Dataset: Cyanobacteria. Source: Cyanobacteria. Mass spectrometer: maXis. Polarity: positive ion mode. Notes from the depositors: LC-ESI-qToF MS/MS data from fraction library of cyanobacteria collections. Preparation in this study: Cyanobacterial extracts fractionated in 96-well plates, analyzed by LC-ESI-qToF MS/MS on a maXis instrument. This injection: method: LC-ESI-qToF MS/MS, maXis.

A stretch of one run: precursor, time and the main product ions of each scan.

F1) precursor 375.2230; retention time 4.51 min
peak_mz	norm. int. %
149.091	29.41
153.110	21.80
165.082	22.83
169.102	22.49
173.106	23.18
179.104	28.02
185.096	24.22
191.064	30.10
211.060	22.14
217.117	31.49
223.066	21.80
244.102	32.86
251.092	24.57
264.163	22.49
295.164	22.14
356.188	33.22
358.206	24.90
373.196	100.00

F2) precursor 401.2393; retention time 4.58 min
peak_mz	norm. int. %
98.978	9.67
121.021	8.11
127.117	12.01
164.963	8.58
170.108	10.92
210.049	8.11
233.118	8.74
244.140	7.96
266.147	8.27
289.111	8.58
291.155	8.27
295.175	9.20
314.188	8.74
319.236	9.36
327.147	9.05
345.653	9.05
364.110	9.83
399.213	100.00

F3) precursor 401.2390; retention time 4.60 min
peak_mz	norm. int. %
108.052	7.87
109.101	8.31
147.076	15.16
153.130	8.17
161.095	8.17
195.047	10.06
203.087	11.37
214.098	7.87
241.072	8.74
293.135	9.18
302.138	7.87
309.125	9.04
317.119	8.31
324.943	8.02
337.143	9.04
337.179	9.04
341.145	8.31
399.212	100.00

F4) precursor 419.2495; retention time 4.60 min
peak_mz	norm. int. %
154.938	9.41
189.134	10.15
192.112	8.95
201.086	14.03
219.061	14.77
245.126	10.00
264.130	11.19
281.132	18.05
319.104	9.70
331.149	31.79
333.169	18.21
357.166	9.85
357.237	9.25
369.120	11.79
392.673	9.11
417.218	53.42
417.269	11.94
419.243	100.00

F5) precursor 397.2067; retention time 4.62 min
peak_mz	norm. int. %
113.058	39.75
129.054	100.00
135.081	36.54
137.054	59.63
145.105	37.18
163.075	60.90
185.120	36.54
214.098	47.45
215.107	39.75
215.171	36.54
230.076	38.48
315.222	59.63
317.210	41.68
327.880	40.41
341.170	39.10
362.038	37.18
381.193	55.76
382.216	45.51

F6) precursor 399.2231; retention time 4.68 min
peak_mz	norm. int. %
136.045	17.86
142.072	19.92
142.115	18.21
144.041	18.90
161.100	18.21
161.131	21.29
171.080	18.55
176.094	20.27
189.092	19.59
213.095	18.55
233.052	19.59
251.184	17.86
261.112	18.90
301.217	24.39
307.688	17.86
315.198	20.27
372.167	19.92
397.199	100.00

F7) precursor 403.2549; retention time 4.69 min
peak_mz	norm. int. %
158.103	7.58
169.086	6.63
193.048	7.34
211.060	7.23
213.042	6.75
233.113	10.07
237.076	11.97
247.128	9.12
257.107	7.82
279.237	6.75
283.108	6.63
319.153	7.94
356.888	7.34
361.346	6.40
364.151	8.06
384.141	8.77
400.213	15.04
401.230	100.00

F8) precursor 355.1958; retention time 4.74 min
peak_mz	norm. int. %
126.094	71.64
143.070	69.14
149.090	65.43
161.133	61.75
181.123	62.96
182.073	69.14
201.164	76.57
204.129	64.21
205.125	64.21
219.171	74.07
220.063	62.96
241.123	61.75
308.873	69.14
311.161	64.21
314.142	67.89
317.204	100.00
330.930	75.29
353.266	60.50

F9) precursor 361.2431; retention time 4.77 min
peak_mz	norm. int. %
132.093	6.77
143.076	8.18
161.095	7.41
172.117	7.67
181.016	6.90
187.148	10.73
199.107	6.77
203.152	9.45
205.108	8.56
207.036	6.77
210.066	7.03
239.178	7.28
274.163	8.18
282.901	6.90
299.197	6.77
320.121	8.94
346.233	6.90
359.237	100.00

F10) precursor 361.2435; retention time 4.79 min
peak_mz	norm. int. %
174.105	9.06
175.076	8.73
175.152	8.90
178.162	9.56
189.095	9.06
189.125	9.89
205.017	8.73
213.127	8.73
230.068	10.38
251.174	12.69
255.082	10.22
279.183	8.90
283.209	9.23
283.980	10.05
291.162	9.56
299.132	9.89
341.214	9.89
359.238	100.00

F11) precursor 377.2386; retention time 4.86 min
peak_mz	norm. int. %
107.072	26.43
145.099	18.68
161.092	20.97
177.056	29.88
221.076	100.00
223.071	17.82
239.152	18.11
273.185	25.58
287.122	27.59
306.258	18.40
320.233	24.71
341.212	20.70
343.224	30.75
355.152	25.29
357.207	33.62
359.216	34.78
361.234	21.26
375.213	65.22

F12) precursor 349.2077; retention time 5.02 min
peak_mz	norm. int. %
125.059	52.16
137.057	52.16
149.099	45.20
163.072	44.34
177.091	49.56
183.116	50.41
187.075	46.09
197.057	48.70
225.033	44.34
253.197	45.20
259.106	44.34
270.153	53.02
293.128	48.70
313.176	100.00
316.198	46.95
333.212	77.36
343.200	48.70
347.204	80.85

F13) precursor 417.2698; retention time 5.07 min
peak_mz	norm. int. %
141.042	56.88
143.001	52.28
145.099	98.13
209.099	60.55
229.040	51.38
273.148	53.22
299.202	63.28
319.123	53.22
319.158	52.28
335.228	73.37
341.203	76.14
342.169	58.71
369.176	72.48
371.180	100.00
375.181	54.11
393.191	55.05
402.232	89.01
415.209	94.47

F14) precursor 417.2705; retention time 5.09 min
peak_mz	norm. int. %
107.047	31.64
128.944	31.64
163.075	32.76
169.061	31.64
219.101	33.31
234.128	32.21
255.932	31.64
263.036	32.21
299.201	33.88
300.201	32.76
329.661	34.43
335.111	32.21
371.191	39.98
397.254	32.76
408.733	34.98
414.239	39.43
415.215	100.00
415.242	87.71

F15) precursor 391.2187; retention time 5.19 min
peak_mz	norm. int. %
117.030	12.75
130.074	10.42
138.168	10.59
153.047	17.97
173.009	10.42
175.073	25.51
178.062	10.95
191.062	25.14
203.135	11.14
250.110	10.95
259.036	10.95
303.121	100.00
304.122	32.68
332.141	10.42
346.204	10.59
389.161	15.81
389.188	10.95
389.226	21.01

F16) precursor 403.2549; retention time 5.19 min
peak_mz	norm. int. %
123.088	11.64
124.115	11.64
139.005	12.93
154.998	19.61
187.066	12.50
223.055	11.21
247.113	11.21
264.060	10.35
278.198	11.00
327.125	10.78
333.066	11.42
339.112	12.72
353.692	12.72
365.132	11.21
387.257	12.50
397.154	10.78
400.220	17.68
401.230	100.00

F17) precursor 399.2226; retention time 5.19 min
peak_mz	norm. int. %
111.037	59.08
152.083	62.48
159.116	61.32
191.109	63.60
197.076	61.32
200.111	70.44
229.115	61.32
269.149	59.08
287.202	60.20
292.002	68.16
300.701	70.44
317.205	65.88
329.679	62.48
351.133	63.60
363.231	71.56
369.129	63.60
396.274	63.60
397.190	100.00

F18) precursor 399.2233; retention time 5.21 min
peak_mz	norm. int. %
134.072	34.84
145.103	38.71
148.062	35.48
155.104	34.18
167.040	38.05
185.137	39.35
194.997	38.71
196.116	44.51
227.059	37.41
233.106	58.04
233.155	36.78
297.108	37.41
315.198	40.64
355.190	34.18
379.195	38.71
383.226	39.98
396.271	47.10
397.192	100.00

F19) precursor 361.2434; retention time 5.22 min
peak_mz	norm. int. %
147.071	9.33
158.058	10.57
185.134	9.16
201.163	8.98
207.100	9.51
209.121	9.33
213.163	9.51
228.077	11.97
238.116	11.62
256.894	9.68
299.198	11.27
315.196	13.90
327.233	9.16
337.205	14.26
338.160	9.16
345.234	10.21
353.856	9.33
359.216	100.00

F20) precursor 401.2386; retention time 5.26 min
peak_mz	norm. int. %
105.064	10.89
107.047	12.34
158.038	11.25
163.109	9.62
215.043	10.53
221.038	9.80
223.132	9.80
259.134	10.71
281.146	10.34
297.163	10.16
307.112	10.16
316.194	10.53
317.172	10.89
341.198	12.52
385.121	10.53
387.146	10.16
399.212	100.00
399.301	11.07

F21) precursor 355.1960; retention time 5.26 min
peak_mz	norm. int. %
123.116	92.76
149.095	100.00
167.089	76.80
173.100	81.13
205.120	88.37
214.174	76.80
217.032	82.61
243.052	78.28
247.203	91.28
251.164	76.80
265.151	75.37
270.080	82.61
289.913	75.37
291.158	79.70
308.208	78.28
315.190	76.80
317.243	76.80
329.750	75.37

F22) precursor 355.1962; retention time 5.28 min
peak_mz	norm. int. %
107.048	76.94
115.047	81.52
122.063	89.21
135.127	73.87
151.071	90.76
173.053	78.49
176.112	76.94
177.162	89.21
191.024	86.18
213.135	73.87
220.941	73.87
235.174	80.04
247.018	76.94
267.109	100.00
274.923	75.39
291.163	87.73
309.205	84.63
315.191	72.32

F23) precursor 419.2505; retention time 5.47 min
peak_mz	norm. int. %
122.037	10.21
135.079	10.53
148.070	10.21
167.068	27.56
189.124	11.35
241.165	11.99
253.103	16.70
275.164	19.78
279.116	13.12
289.101	13.29
303.147	10.21
312.121	9.89
329.133	14.26
332.151	13.12
335.219	10.70
401.230	11.83
417.259	100.00
417.310	13.12

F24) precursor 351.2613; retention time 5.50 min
peak_mz	norm. int. %
117.073	16.81
125.063	16.27
151.098	15.99
165.093	18.16
197.124	15.45
205.037	15.99
205.157	15.45
215.151	17.90
221.186	35.50
231.105	15.45
273.180	15.72
291.077	16.27
315.189	27.11
317.209	27.11
333.241	55.04
334.234	35.50
349.161	21.42
349.198	100.00

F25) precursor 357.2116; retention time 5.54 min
peak_mz	norm. int. %
161.098	9.62
170.089	11.06
174.107	9.78
190.097	14.75
216.110	15.71
229.118	22.45
230.124	19.88
231.097	14.43
265.243	9.62
270.158	100.00
271.159	33.18
311.158	47.12
337.172	12.99
339.187	16.19
350.200	10.10
355.187	59.46
355.231	13.14
355.286	11.55

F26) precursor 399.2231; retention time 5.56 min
peak_mz	norm. int. %
118.991	60.83
122.068	54.64
149.135	63.91
151.044	57.72
187.110	57.72
192.071	57.72
213.013	56.68
217.120	56.68
235.125	58.75
251.165	60.83
255.107	68.03
257.104	61.83
283.215	57.72
293.104	61.83
331.191	59.79
338.189	69.07
351.005	58.75
389.155	100.00

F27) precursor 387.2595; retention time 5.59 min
peak_mz	norm. int. %
159.078	28.29
173.014	26.83
211.066	26.83
217.041	25.86
219.095	26.34
225.048	29.27
251.051	44.39
251.095	26.83
269.133	26.83
289.145	53.66
309.203	39.99
319.164	26.34
337.176	26.83
353.115	25.86
370.257	26.34
372.293	26.83
385.231	100.00
385.309	27.81

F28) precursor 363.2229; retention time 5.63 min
peak_mz	norm. int. %
91.052	7.59
111.043	8.99
121.065	8.29
141.075	8.00
151.110	8.00
163.075	7.72
169.104	8.00
189.128	7.87
205.060	7.72
221.180	8.00
233.157	8.85
255.069	7.72
285.185	8.15
307.199	8.99
320.125	8.43
343.214	8.99
348.266	8.43
361.232	100.00

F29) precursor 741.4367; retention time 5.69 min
peak_mz	norm. int. %
175.036	15.78
262.126	12.67
363.213	79.93
364.214	29.44
365.219	16.76
373.162	20.67
375.248	93.36
376.253	37.04
379.193	15.21
383.219	14.04
386.251	12.67
393.221	15.98
399.217	18.52
401.231	100.00
402.233	23.39
403.244	54.59
404.251	28.27
739.416	20.08

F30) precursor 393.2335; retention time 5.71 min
peak_mz	norm. int. %
107.049	62.73
132.993	100.00
147.078	97.83
149.022	76.58
153.076	68.08
161.005	61.68
163.057	72.30
187.111	62.73
189.142	70.19
218.063	64.91
229.124	62.73
253.140	69.13
261.186	62.73
301.220	76.58
327.889	72.30
335.348	68.08
377.189	67.02
391.246	62.73

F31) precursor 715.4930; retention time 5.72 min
peak_mz	norm. int. %
313.182	3.07
331.193	4.07
333.214	3.31
347.217	3.40
353.198	3.93
363.214	100.00
364.217	22.38
365.219	3.98
375.211	4.26
375.250	22.57
376.254	6.09
379.182	9.34
385.191	3.40
401.222	3.02
404.237	4.12
532.677	4.98
699.358	3.02
713.386	5.22

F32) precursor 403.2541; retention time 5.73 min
peak_mz	norm. int. %
159.118	14.21
175.076	13.94
183.079	16.89
188.155	16.89
195.142	13.68
228.107	14.48
229.160	14.48
257.079	25.21
257.226	13.94
275.085	13.94
293.109	14.21
306.973	14.21
317.162	14.21
340.161	22.26
341.208	13.94
361.172	13.68
387.147	14.48
401.228	100.00

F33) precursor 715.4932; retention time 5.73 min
peak_mz	norm. int. %
147.083	2.89
149.101	3.20
259.132	2.58
285.067	2.89
307.200	2.94
347.220	6.18
348.230	2.80
349.197	4.14
360.261	2.67
363.213	100.00
364.217	15.93
365.218	7.92
375.249	24.02
376.250	3.47
379.184	3.07
387.248	3.34
390.239	2.94
401.244	2.62

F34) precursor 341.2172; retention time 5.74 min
peak_mz	norm. int. %
111.042	3.30
133.101	3.14
135.079	4.93
137.059	20.29
151.074	3.20
153.093	3.35
161.092	3.04
212.114	3.14
213.153	3.35
249.182	5.55
259.171	5.61
277.179	100.00
278.181	15.04
279.186	5.03
295.185	3.98
297.182	4.56
323.201	6.24
323.214	4.87

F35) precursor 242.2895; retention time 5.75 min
peak_mz	norm. int. %
141.070	89.03
147.114	62.51
157.046	90.63
161.095	67.20
166.067	68.74
191.029	48.43
195.170	70.28
200.077	73.43
203.104	100.00
208.101	82.80
217.155	60.91
223.154	62.51
229.066	56.26
233.066	82.80
240.052	73.43

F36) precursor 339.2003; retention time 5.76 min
peak_mz	norm. int. %
95.084	8.23
106.071	7.17
109.099	7.43
135.083	7.43
137.059	35.06
155.980	7.04
157.096	10.75
161.093	9.83
163.109	11.95
176.118	7.97
186.015	8.23
205.023	7.04
206.117	14.48
215.148	7.17
277.178	100.00
282.215	6.77
324.208	7.57
337.244	10.36

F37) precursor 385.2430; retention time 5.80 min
peak_mz	norm. int. %
118.077	21.67
121.056	24.60
133.060	55.85
143.082	38.34
151.005	21.67
153.091	22.92
195.078	28.35
221.032	25.00
227.146	22.08
234.119	22.08
259.077	22.08
281.129	23.34
288.972	21.67
309.195	22.92
311.091	22.51
334.732	27.10
348.998	21.67
383.219	100.00

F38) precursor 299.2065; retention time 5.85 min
peak_mz	norm. int. %
105.066	41.52
117.068	42.79
121.099	39.39
129.069	51.27
131.085	40.24
133.100	41.09
145.102	50.85
159.113	36.85
169.097	36.85
171.116	36.85
173.136	43.21
183.114	47.45
185.128	47.88
189.124	45.33
227.134	39.39
237.162	38.12
257.155	41.52
283.199	100.00

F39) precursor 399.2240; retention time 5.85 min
peak_mz	norm. int. %
107.051	78.24
121.104	76.82
163.176	85.51
172.055	75.34
179.067	79.71
183.027	84.04
205.023	82.61
217.114	75.34
237.082	84.04
239.183	81.14
240.978	82.61
249.108	73.92
259.189	91.31
307.224	75.34
325.166	76.82
357.201	100.00
363.175	84.04
391.136	82.61

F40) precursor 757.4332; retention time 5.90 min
peak_mz	norm. int. %
133.108	12.30
303.124	14.45
335.107	12.11
343.152	15.82
361.234	12.30
363.213	24.41
371.186	12.11
383.217	17.38
401.233	13.28
403.243	18.36
415.239	17.58
417.222	16.41
419.274	100.00
420.280	17.19
429.276	12.11
433.265	14.65
711.385	12.30
755.424	13.67

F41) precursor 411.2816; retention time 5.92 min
peak_mz	norm. int. %
113.018	19.14
133.099	14.81
156.039	100.00
157.041	22.32
169.044	23.93
170.051	19.60
171.023	18.23
239.163	23.93
240.134	75.65
255.118	33.95
256.126	14.81
269.134	37.83
281.134	53.31
282.148	26.89
333.198	15.49
393.260	27.57
394.269	14.58
409.290	18.46

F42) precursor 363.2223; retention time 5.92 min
peak_mz	norm. int. %
97.061	18.61
110.070	18.92
115.038	21.45
117.069	19.25
130.074	17.98
145.065	17.66
161.095	17.98
161.128	18.29
174.100	20.19
190.076	17.66
195.100	27.45
213.170	17.98
225.168	20.19
226.953	34.08
279.064	19.88
299.156	17.98
361.195	18.29
361.234	100.00

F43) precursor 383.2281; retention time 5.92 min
peak_mz	norm. int. %
119.046	39.00
135.125	41.14
137.061	40.41
151.076	45.36
151.108	40.41
161.133	48.93
207.103	43.25
224.207	42.56
227.050	42.56
237.153	43.25
299.198	56.02
300.197	41.14
327.168	38.29
337.147	38.29
347.255	41.83
360.253	38.29
364.197	39.00
381.299	100.00

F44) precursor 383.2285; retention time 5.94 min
peak_mz	norm. int. %
91.054	38.57
123.046	42.86
124.086	47.14
141.070	46.45
147.034	40.73
189.125	51.43
206.087	64.29
208.089	45.71
235.027	43.59
246.115	40.00
274.116	62.86
275.177	39.30
301.131	38.57
307.080	40.73
333.189	40.00
369.162	39.30
381.204	57.14
381.294	100.00

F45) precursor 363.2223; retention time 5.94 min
peak_mz	norm. int. %
97.062	11.86
121.062	11.86
141.075	13.02
145.102	13.48
149.127	12.32
165.129	12.32
171.118	15.34
196.096	14.19
203.140	17.67
209.153	12.32
215.104	13.02
241.200	13.25
245.148	12.09
271.128	13.25
345.259	12.32
347.152	14.65
361.231	100.00
361.269	18.60

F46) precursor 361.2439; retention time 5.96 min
peak_mz	norm. int. %
121.062	38.37
131.080	32.82
133.099	29.28
143.088	43.43
153.056	29.78
157.064	39.89
177.092	51.50
196.091	31.80
246.146	30.30
248.155	30.80
253.191	29.28
271.128	46.46
297.181	39.89
299.205	55.53
317.209	31.80
325.219	33.82
343.232	46.46
359.216	100.00

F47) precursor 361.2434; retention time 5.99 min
peak_mz	norm. int. %
107.085	52.44
133.099	36.40
135.079	61.11
135.118	38.27
143.083	39.49
153.090	53.07
157.131	35.18
161.092	55.56
173.095	38.27
174.032	37.64
187.116	34.56
193.076	37.02
203.155	41.96
245.117	35.80
341.208	73.42
343.226	100.00
358.192	37.02
359.218	92.53

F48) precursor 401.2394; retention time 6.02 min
peak_mz	norm. int. %
169.094	33.46
187.113	25.20
191.145	22.05
213.051	22.45
242.116	24.81
270.097	24.41
273.101	22.45
277.106	22.05
287.161	22.05
308.156	23.24
325.255	25.20
353.171	22.05
357.198	33.46
359.187	26.77
383.221	29.53
385.176	22.05
399.218	100.00
399.300	38.59

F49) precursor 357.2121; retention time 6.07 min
peak_mz	norm. int. %
139.035	25.67
145.098	14.39
151.035	100.00
153.061	13.50
191.069	36.28
192.075	18.59
200.120	13.28
231.098	17.04
253.154	40.72
256.126	15.71
271.130	17.04
272.132	13.28
287.918	14.16
311.160	14.16
321.130	13.28
325.148	14.83
341.208	15.27
355.191	13.72

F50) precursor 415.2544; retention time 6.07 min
peak_mz	norm. int. %
105.091	72.98
140.159	78.42
161.141	94.64
171.119	79.74
177.080	72.98
188.163	74.34
228.149	70.30
255.174	68.94
265.077	77.06
269.134	89.19
289.104	67.57
321.155	71.66
329.241	68.94
335.234	67.57
355.164	75.70
364.314	67.57
373.166	100.00
412.235	75.70

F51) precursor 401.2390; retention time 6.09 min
peak_mz	norm. int. %
93.069	54.54
159.124	51.84
167.065	68.19
197.077	51.84
210.055	50.92
231.153	52.73
241.111	60.00
262.104	50.00
264.138	51.84
301.941	58.19
304.148	55.46
343.209	100.00
358.186	51.84
359.710	52.73
360.129	50.92
373.216	54.54
382.229	65.46
399.219	90.03

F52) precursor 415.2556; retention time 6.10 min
peak_mz	norm. int. %
121.058	71.97
158.993	73.33
168.074	73.33
171.057	93.33
191.181	84.01
218.225	80.00
258.057	90.68
272.096	78.64
305.100	71.97
331.141	77.35
355.157	75.99
361.238	89.32
367.654	77.35
388.139	73.33
388.708	86.67
390.173	74.63
397.313	100.00
413.274	78.64

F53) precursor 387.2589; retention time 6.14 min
peak_mz	norm. int. %
155.013	15.43
173.132	15.43
187.111	13.82
191.068	13.36
191.140	13.82
212.056	13.59
265.096	12.90
270.150	12.90
318.131	12.44
321.205	12.44
321.237	12.44
322.180	13.13
323.854	12.21
330.127	11.98
333.175	13.13
359.174	12.90
361.161	12.90
385.232	100.00

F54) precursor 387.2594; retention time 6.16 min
peak_mz	norm. int. %
105.069	9.26
115.043	10.29
130.085	10.12
137.098	9.94
177.083	8.92
189.071	9.60
201.135	10.29
217.132	11.15
223.118	9.09
233.155	9.77
259.119	8.92
273.154	9.26
276.070	10.63
289.115	9.43
370.223	10.80
371.238	10.29
385.184	13.04
385.234	100.00

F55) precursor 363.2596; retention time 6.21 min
peak_mz	norm. int. %
56.943	22.82
113.060	21.73
119.094	22.10
134.067	22.10
148.077	26.45
157.064	21.37
169.102	31.51
173.096	22.46
193.150	24.27
201.163	25.73
299.205	41.29
315.152	23.55
316.225	46.37
327.229	22.46
333.091	23.55
345.246	21.73
347.258	40.59
361.236	100.00

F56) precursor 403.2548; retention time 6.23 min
peak_mz	norm. int. %
123.044	9.87
147.117	9.01
237.070	11.01
238.107	11.44
239.129	9.87
248.058	8.73
260.036	7.87
261.109	8.73
265.148	9.87
283.257	13.44
317.137	8.01
323.220	7.87
341.243	8.15
348.058	10.59
383.167	7.73
387.250	26.60
401.228	100.00
401.271	11.01

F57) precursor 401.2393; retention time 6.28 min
peak_mz	norm. int. %
106.975	54.45
129.059	57.44
171.122	71.27
185.080	74.25
197.124	57.44
203.137	57.44
205.063	71.27
234.128	56.42
287.138	59.41
299.990	67.32
300.128	60.39
315.160	93.07
341.212	72.28
348.125	59.41
398.295	100.00
399.208	81.18
399.302	67.32
399.335	81.18

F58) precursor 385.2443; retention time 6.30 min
peak_mz	norm. int. %
117.069	72.03
131.006	30.94
153.123	30.36
165.019	30.36
172.084	38.09
187.023	32.15
212.036	36.31
215.107	38.09
218.054	34.52
219.110	39.88
222.123	33.33
233.110	64.30
271.132	30.36
277.955	31.55
292.039	39.88
293.152	30.94
322.090	31.55
383.216	100.00

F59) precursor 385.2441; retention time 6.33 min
peak_mz	norm. int. %
105.001	32.31
117.071	34.14
124.086	33.52
156.006	40.83
179.069	37.19
203.158	34.75
211.147	32.31
213.086	31.70
233.115	95.74
256.138	65.86
268.220	32.31
286.050	31.70
340.301	35.37
342.666	32.31
343.189	32.31
376.712	34.75
383.221	100.00
383.311	56.08

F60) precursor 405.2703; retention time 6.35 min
peak_mz	norm. int. %
112.027	14.65
141.089	14.13
222.109	14.39
227.020	13.87
239.060	17.01
256.104	18.32
259.132	13.61
264.145	14.13
265.125	14.39
279.108	16.23
292.090	15.71
306.144	17.01
307.664	15.18
317.169	14.65
325.230	16.75
359.202	14.13
387.249	42.14
403.243	100.00
